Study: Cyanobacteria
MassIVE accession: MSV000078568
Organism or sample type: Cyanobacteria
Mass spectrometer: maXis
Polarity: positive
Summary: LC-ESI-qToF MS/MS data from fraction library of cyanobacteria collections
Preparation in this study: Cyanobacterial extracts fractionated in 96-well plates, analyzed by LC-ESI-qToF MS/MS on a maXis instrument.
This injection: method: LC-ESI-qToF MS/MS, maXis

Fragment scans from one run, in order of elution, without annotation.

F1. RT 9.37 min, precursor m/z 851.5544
above 30% of base peak: [49.0621 131.1417 147.1792 159.0354 177.0725 243.1104 251.3107 259.2814 271.0950 281.1929 285.3441 305.1068 376.1062 457.4529 506.0064 559.6330 584.4954 621.4960 707.7522 712.8083 715.1274 718.7307 748.5523 791.8060 814.8599 848.9199 849.8706 849.8909]

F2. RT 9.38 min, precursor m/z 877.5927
above 30% of base peak: [171.1721 227.2468 873.8193 874.8284]
5-30%: [153.1645 172.1744 199.2113 201.0005 226.9940 228.2521 265.1949 268.0942 293.0337 310.3498 452.3368 465.3366 499.2888 598.4363 629.4064 661.6544 691.7836 705.5963 765.1469 843.6920 860.8517 872.8144 873.9199 875.8412]

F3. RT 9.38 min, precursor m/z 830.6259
above 30% of base peak: [311.3598]
5-30%: [312.3624 813.7653]
below 5%: [177.1478]

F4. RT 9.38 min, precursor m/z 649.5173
above 30% of base peak: [173.1123 646.5880 647.5794]
5-30%: [90.9944 162.1638 175.1749 176.0703 216.9650 255.2177 266.2332 295.2458 310.9707 318.3253 329.0938 367.3451 371.2544 401.9158 437.8494 486.4606 499.5318 545.5001 585.5925 588.5248 600.5173 617.9880 643.4615 646.6617 647.0211]

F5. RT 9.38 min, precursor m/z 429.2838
above 30% of base peak: [75.0523 158.9964 161.1287 161.1742 170.1843 171.1855 173.0841 187.0891 195.1764 217.2436 226.9997 231.2574 277.1616 321.1941 347.2144 363.0002 367.3298 409.6665 413.3167 414.4424 420.1716 426.3657 426.8585 427.3827 427.4414]
5-30%: [311.3588]

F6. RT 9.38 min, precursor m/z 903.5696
above 30% of base peak: [835.7527 836.7573]
5-30%: [227.0051 591.3896 837.7527 838.7625 901.7689]
below 5%: [126.0846 133.0259 244.1579 273.2124 288.9909 325.3312 359.3658 362.9997 364.9379 486.3113 499.0131 505.3471 561.2891 663.9297 673.6758 774.6852 823.0006 836.5426 844.6462 857.7391 900.8228]

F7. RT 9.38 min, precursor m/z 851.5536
above 30% of base peak: [171.1736 227.0010 227.2479 228.2439]
5-30%: [171.1406 172.1844 201.2123 236.2881 242.9868 299.2933 301.0405 303.2783 311.3570 331.3147 375.9057 391.3515 395.2437 402.0267 507.3806 569.6053 585.5420 603.4573 719.4007 722.5515 759.4753 835.6401 847.7535 849.6672]

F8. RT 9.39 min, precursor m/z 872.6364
above 30% of base peak: [171.1738 227.2481]
5-30%: [172.1797 199.2146 228.2510]
below 5%: [173.1796 227.0044 672.6051]

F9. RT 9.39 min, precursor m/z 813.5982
above 30% of base peak: [311.3601]
5-30%: [133.1122 170.1999 178.1539 223.1419 227.0005 312.3618 313.3589 443.4568 638.6486 683.5833 747.5938 748.5765 778.6404 809.7920 810.8159]
below 5%: [177.1496 291.3393 311.2727 320.9266 349.2351 367.4074 405.2468 431.0115 475.3733 495.5907 608.9807 770.7291]

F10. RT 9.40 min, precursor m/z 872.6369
above 30% of base peak: [171.1734 227.2486]
5-30%: [172.1750 228.2524 869.8394]
below 5%: [199.2129 225.2315 227.0003]

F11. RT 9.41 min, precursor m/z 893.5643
above 30% of base peak: [123.1628 137.1370 159.1491 186.1187 204.0631 227.0022 266.0180 328.1778 359.3627 372.3335 379.2597 385.3140 407.3659 426.3559 475.0313 492.5696 530.6248 534.9113 585.3815 602.4564 649.6069 694.9400 708.9149 717.5266 763.7503 788.7834 879.6549 893.5712]

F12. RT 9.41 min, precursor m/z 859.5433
above 30% of base peak: [791.7172 792.7231]
5-30%: [159.0085 171.1726 226.9950 227.2488 311.3540 791.5780 791.8017 793.7271]
below 5%: [121.1247 168.9870 170.1820 228.2525 312.3628 391.3521 430.2570 547.3868 724.7266 757.6783 761.7552 791.6242 792.5446 793.5031 819.5679 843.8264 856.6999 857.7515]

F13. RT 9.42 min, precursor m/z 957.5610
above 30% of base peak: [309.3076 365.1852 522.7043 567.0063 612.6127 655.4694 656.4880 657.4732 705.4853 791.7250 795.6752 796.6714 955.8071]
5-30%: [107.1172 173.1683 180.1311 185.1804 227.0079 227.2556 264.9849 360.3435 431.0092 447.4804 565.4244 578.4915 602.4617 793.6832 793.7336]

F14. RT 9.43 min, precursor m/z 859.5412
above 30% of base peak: [791.7191 792.7234]
5-30%: [793.7225]
below 5%: [551.3983 794.7250]

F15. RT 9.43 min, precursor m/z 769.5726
above 30% of base peak: [311.3596]
5-30%: [312.3640 689.6578]
below 5%: [133.1107 177.1486 227.0038 309.3108 690.6690 703.0063]

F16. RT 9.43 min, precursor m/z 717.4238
above 30% of base peak: [497.4859 597.5974 598.6091]
5-30%: [158.9961 160.1578 162.0907 170.1925 221.1340 226.9958 227.2016 235.1823 251.1721 267.2676 270.3062 323.3317 331.2938 363.0021 437.3300 439.1551 443.9945 447.0027 485.4832 568.7662 647.5139 669.0392 713.6880 715.5717 715.6379]

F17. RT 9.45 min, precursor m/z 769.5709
above 30% of base peak: [311.2931 769.5625]
5-30%: [107.0859 124.1211 133.0880 137.1425 158.9618 226.9504 312.2945 313.2973 325.2474 396.3670 399.3466 415.3662 462.9478 485.2995 495.2990 531.8868 566.8866 634.8578 689.5009 690.5120 696.4546 765.4844 765.5933 766.5072 766.5343 767.4731]

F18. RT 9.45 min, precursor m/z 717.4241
above 30% of base peak: [597.4688 717.4172]
5-30%: [158.9693 170.1467 176.0394 200.9548 218.9106 222.9843 254.2595 258.2356 275.1512 278.8944 288.9211 355.2113 367.0836 379.1976 434.3438 451.3857 478.4142 483.3712 509.2152 548.3252 582.8555 598.4656 599.4613 613.4315 621.3836 684.4472]

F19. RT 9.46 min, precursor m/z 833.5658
above 30% of base peak: [833.5584]
5-30%: [733.5375]
below 5%: [171.0630 171.1355 226.9494 227.2006 238.9096 290.1538 311.2949 382.2538 487.3712 493.3475 541.1854 566.8824 592.3307 658.7825 678.1716 702.8932 734.5646 749.5402 764.5071 784.4442 801.5438 829.6025 830.6213 831.3077 831.6520 831.7209]

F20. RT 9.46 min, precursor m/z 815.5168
above 30% of base peak: [747.5205 748.5244]
5-30%: [733.5366 749.5253 815.5151]
below 5%: [153.0974 227.1946 303.1971 734.5507 812.5048]

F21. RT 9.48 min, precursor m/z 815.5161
above 30% of base peak: [747.5239 748.5238]
5-30%: [749.5332 815.5135]

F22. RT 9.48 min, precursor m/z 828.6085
above 30% of base peak: [171.1372 227.1992 828.6013]
5-30%: [95.0829 172.1417 215.1602 226.9492 228.1999 271.1711 311.2921 312.2923 485.9138 521.3413 521.4504 586.7881 601.4580 621.3889 626.0314 663.4551 680.1119 721.5260 733.5330 734.5414 736.5566 747.5158 763.5001 809.5374 824.5063]

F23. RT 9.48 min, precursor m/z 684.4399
above 30% of base peak: [684.4339]
5-30%: [138.0577 199.1662 227.2013 254.2406 288.9720 305.1619 311.2927 339.2209 369.2568 413.1194 419.2179 444.2303 509.2694 536.1000 553.0334 594.3382 643.3701 645.5579 680.5323 681.5195 681.9557 682.3585 682.4597]
below 5%: [223.2045 226.9488 494.5067 681.3766]

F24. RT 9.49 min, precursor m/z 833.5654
above 30% of base peak: [833.5592]
below 5%: [164.9111 171.1354 172.1428 182.0716 231.9533 265.9591 285.2730 288.9179 303.2146 428.2846 430.9111 463.3807 498.8936 522.5953 523.5978 547.8270 575.8760 635.4838 747.5199 748.5443 803.5629 829.5953 830.5790 830.6212 830.7518 831.4720 831.6874]

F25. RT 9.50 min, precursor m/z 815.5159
above 30% of base peak: [747.5226 748.5245]
5-30%: [171.1374 749.5289 815.5086]
below 5%: [244.1060 769.5022 812.5787]

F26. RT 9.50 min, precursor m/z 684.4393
above 30% of base peak: [311.2926 684.4346]
5-30%: [103.1074 133.0861 199.1715 200.1686 227.2016 290.6900 312.2960 443.3751 648.4283 681.4178 681.5129 681.9584 682.5274]
below 5%: [125.1343 135.0760 223.1064 234.2171 267.1288 421.3356 463.2907 484.8878 507.1158 527.4030 613.3444 639.3882 681.6402]

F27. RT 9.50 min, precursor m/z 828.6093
above 30% of base peak: [171.1380 227.1997 733.5418 828.6014]
5-30%: [137.1332 169.0827 172.1333 173.1284 228.2036 284.1106 315.2997 349.2278 363.9409 378.3689 382.3203 386.1670 420.8872 451.3442 522.6191 547.1797 653.4606 655.4106 667.3622 700.4053 711.5156 747.5208 762.9103 826.5312]

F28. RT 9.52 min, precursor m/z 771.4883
above 30% of base peak: [703.4953 704.4978]
5-30%: [226.9541 705.5082 706.5005 771.4841]
below 5%: [162.0961 249.0749 311.2861 460.2121 707.5098 769.4462 769.4898]

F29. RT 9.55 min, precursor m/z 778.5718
above 30% of base peak: [264.2692 282.2778 584.5283 602.5323 603.5349 778.5622]
5-30%: [109.0970 157.0502 171.1379 227.1995 252.2667 265.2546 265.2801 268.2484 283.2796 284.2528 300.2856 300.3184 301.2900 437.7760 495.2823 536.5023 566.5142 585.5349 604.5438 706.5110 760.5515 761.5676]

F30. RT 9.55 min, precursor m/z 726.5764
above 30% of base peak: [659.4677 660.4680 726.5659]
5-30%: [105.0625 142.9359 226.0676 226.9483 247.1905 269.1782 311.2888 312.2980 314.8432 320.8683 350.8989 388.8773 466.2545 477.3691 519.4261 521.3249 573.4080 579.3185 594.9240 661.4751 682.5070 690.5831 723.4602 723.5291 724.9231]

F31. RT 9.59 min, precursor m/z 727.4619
above 30% of base peak: [659.4703 660.4735]
5-30%: [661.4712 727.4513]
below 5%: [659.5789 662.4550]

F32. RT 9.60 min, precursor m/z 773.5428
above 30% of base peak: [773.5384]
5-30%: [243.0962 362.9247 430.9153 584.5187 602.5316 771.4818]
below 5%: [153.8593 156.9906 193.0717 198.1966 226.9450 252.2663 270.2371 314.8438 318.2112 344.2835 361.1363 366.2223 401.1601 414.2810 419.3073 498.9055 572.4265 578.5103 694.4863 704.4952 771.6481]

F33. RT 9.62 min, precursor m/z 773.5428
above 30% of base peak: [773.5378]
5-30%: [157.9272 226.9482 227.2006 236.0726 246.0970 252.2749 264.2740 265.2518 282.2744 300.2888 362.9314 365.2252 498.8940 602.5295 703.4997 769.5197 769.5756 771.4823]
below 5%: [236.1919 267.2296 315.2501 381.1108 566.5667 634.8815 637.3161 757.9265 771.2059]

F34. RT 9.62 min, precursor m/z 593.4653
above 30% of base peak: [311.2940 312.2971]
5-30%: [313.3003 591.4572 593.4584]
below 5%: [156.1539 188.1068 204.7847 252.8746 317.2075 444.3719 590.4820 591.3749]

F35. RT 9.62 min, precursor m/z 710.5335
above 30% of base peak: [710.5278]
5-30%: [311.2898 667.5144 668.5334 707.4894 708.5251]
below 5%: [113.0679 158.9694 243.0622 263.1623 266.1797 303.1937 325.0609 354.1469 383.1105 385.2327 391.2248 443.3413 481.3573 503.3220 557.3054 595.8091 634.8565 637.4970 640.4100 681.3579 693.4412 708.4836]

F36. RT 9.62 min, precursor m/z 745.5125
above 30% of base peak: [745.5046]
below 5%: [158.9633 164.9212 171.1377 203.1219 227.2002 235.9105 272.1749 341.2179 402.2811 419.2259 445.1745 470.8177 471.2497 472.8929 474.3266 534.2949 615.4741 631.4010 660.4849 666.4747 676.3486 694.9691 741.4816 741.5463 742.5559 743.4897 743.5804]

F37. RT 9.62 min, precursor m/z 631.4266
above 30% of base peak: [133.0848 158.9685 199.1664 200.1741 203.1822 210.1136 226.9479 227.2064 274.0925 283.1418 294.0965 302.1826 331.1680 334.1920 362.9269 430.9200 431.7885 453.4560 491.1794 498.9045 504.7519 563.4396 563.4727 567.4008 585.4086 598.3915 628.3998 629.4236]

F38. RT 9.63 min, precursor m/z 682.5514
above 30% of base peak: [615.4448 616.4489]
5-30%: [103.0346 135.1129 137.0073 147.1137 174.1118 189.0908 195.1042 200.8787 213.0695 243.1149 283.2590 305.1549 311.2999 323.1869 339.2868 412.8524 453.3161 470.2824 507.3711 617.4385 649.3762 678.4932 678.8821 678.9339 679.4428 682.5459]

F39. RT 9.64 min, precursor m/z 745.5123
above 30% of base peak: [745.5077]
below 5%: [126.9376 133.0882 158.9720 161.0188 171.1367 172.1355 172.1609 227.2014 228.2070 229.2153 247.2037 271.1287 313.3063 362.1890 389.7817 435.1411 496.2567 601.3951 611.4248 615.4500 725.5470 731.5476 735.2613 741.5514 742.5476 743.5096 743.6110]

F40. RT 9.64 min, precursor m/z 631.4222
above 30% of base peak: [631.4171]
5-30%: [226.9463 294.9404 430.9089 629.4094 629.4561]
below 5%: [123.1210 176.1109 199.1737 221.1487 227.2057 227.2309 257.1149 283.1654 320.2990 362.9276 398.2002 419.3445 421.2476 438.7356 451.3228 479.3511 527.1838 533.3343 576.8893 598.8931 626.5748 628.7773]

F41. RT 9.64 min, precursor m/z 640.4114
above 30% of base peak: [638.5193 640.4106]
5-30%: [125.0943 164.9167 199.1657 226.9459 227.1984 227.2429 237.1106 255.2414 288.9181 311.2952 312.2978 313.1971 313.2957 321.1367 325.2478 343.7782 362.9204 477.8968 486.7964 545.3983 576.4018 606.5308 637.2966 637.4561 637.9224 638.4298]

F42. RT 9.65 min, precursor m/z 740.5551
above 30% of base peak: [171.1366 227.2012 740.5543]
5-30%: [171.1607 172.1408 178.1825 226.9564 228.2025 239.1623 276.1131 311.2558 325.1042 330.1622 359.2556 362.9204 406.9536 414.3058 430.9057 443.3333 447.7533 574.4777 590.8550 595.8825 601.7708 608.8711 640.8992 723.4791 723.5240]

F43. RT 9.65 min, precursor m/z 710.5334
above 30% of base peak: [710.5290]
5-30%: [164.9188 200.9585 220.0697 229.2002 263.1585 273.2532 311.3002 314.2864 324.9572 326.2896 337.3094 367.1298 385.1666 430.9249 433.1092 450.8325 503.3225 529.9155 563.6811 566.3020 640.9092 667.5209 668.5199 668.5742 707.4955 708.4301 708.4883]

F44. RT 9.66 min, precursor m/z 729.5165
above 30% of base peak: [729.5093]
5-30%: [226.9532 337.3157 726.5356 727.4620]
below 5%: [98.1051 166.9648 176.0344 184.8916 209.1485 227.1946 265.9657 287.1852 320.8732 338.3077 351.2095 526.4255 582.3422 604.3369 662.9072 679.4482 681.4139 706.9260 725.4774 726.6304 727.5220 727.8458 727.9293]

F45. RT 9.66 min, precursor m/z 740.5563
above 30% of base peak: [171.1384 227.1992 228.2005 740.5511]
5-30%: [141.0509 149.0928 158.9673 172.1453 193.1577 214.1810 226.9512 229.2081 261.2415 283.2559 284.9836 312.2222 340.1089 387.1770 402.9485 430.3357 469.9161 539.1877 659.4874 660.5099 707.4235 724.5342 737.4855 737.5450]

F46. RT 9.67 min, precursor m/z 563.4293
above 30% of base peak: [311.2929 563.4271]
5-30%: [122.0698 135.0784 155.1013 159.0875 179.1482 182.0502 231.1781 238.2336 265.1646 265.2651 288.9249 307.1960 311.2169 312.2926 316.1876 362.6513 362.9234 430.9137 457.2789 469.1958 515.3242 515.7535 548.6196 549.4367 550.4369 561.4024]

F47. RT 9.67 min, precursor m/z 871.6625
above 30% of base peak: [871.6562]
5-30%: [177.0869 209.0420 211.1479 226.9510 295.1627 310.9294 314.1736 325.2622 329.0854 354.0237 431.9088 449.2830 563.4236 587.3383 591.4019 605.3550 632.3823 641.3578 672.4883 706.4180 755.5566 759.9561 786.4924 853.4938 857.6472 867.4850 869.4968]

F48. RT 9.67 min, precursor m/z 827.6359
above 30% of base peak: [827.6307]
5-30%: [226.9511 305.1598 824.5070 825.5536]
below 5%: [191.0117 210.1802 217.0098 235.1349 272.2572 314.2758 330.6941 377.2433 443.0233 468.3168 530.8735 533.1230 565.3599 627.4071 640.3602 662.4153 675.3817 688.8029 701.4754 745.4424 783.7653 825.6545 826.0435]

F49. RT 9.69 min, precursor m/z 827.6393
above 30% of base peak: [827.6332]
5-30%: [362.9348]
below 5%: [145.1049 165.0337 217.9312 220.9326 226.2178 226.9507 265.2000 272.9800 312.0567 315.1936 336.2509 435.3401 477.2093 482.1219 503.3266 510.3119 529.3792 556.0095 563.5201 589.2785 630.4213 639.4434 651.2695 763.2730 780.8032 825.5755]

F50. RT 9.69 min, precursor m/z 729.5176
above 30% of base peak: [729.5112]
5-30%: [177.1610 188.0550 218.9314 219.1317 226.9517 253.8789 320.8676 367.1525 430.9122 433.7387 436.2085 451.3014 465.3063 533.8489 538.2542 612.8305 616.9070 619.3961 659.4711 664.4449 671.7448 673.1744 682.3663 694.9326 709.5738 725.9678 727.4667]

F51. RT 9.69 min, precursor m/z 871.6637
above 30% of base peak: [871.6603]
5-30%: [158.9594 226.9937 261.1094 288.9247 289.9167 309.2783 320.8654 335.2990 360.2822 430.9168 448.2497 540.2184 566.5052 578.1516 582.2649 633.3982 642.3961 682.5275 746.8336 751.4640 755.4138 850.6431 868.4857 869.5961]
below 5%: [378.9575 605.9080 783.3859]
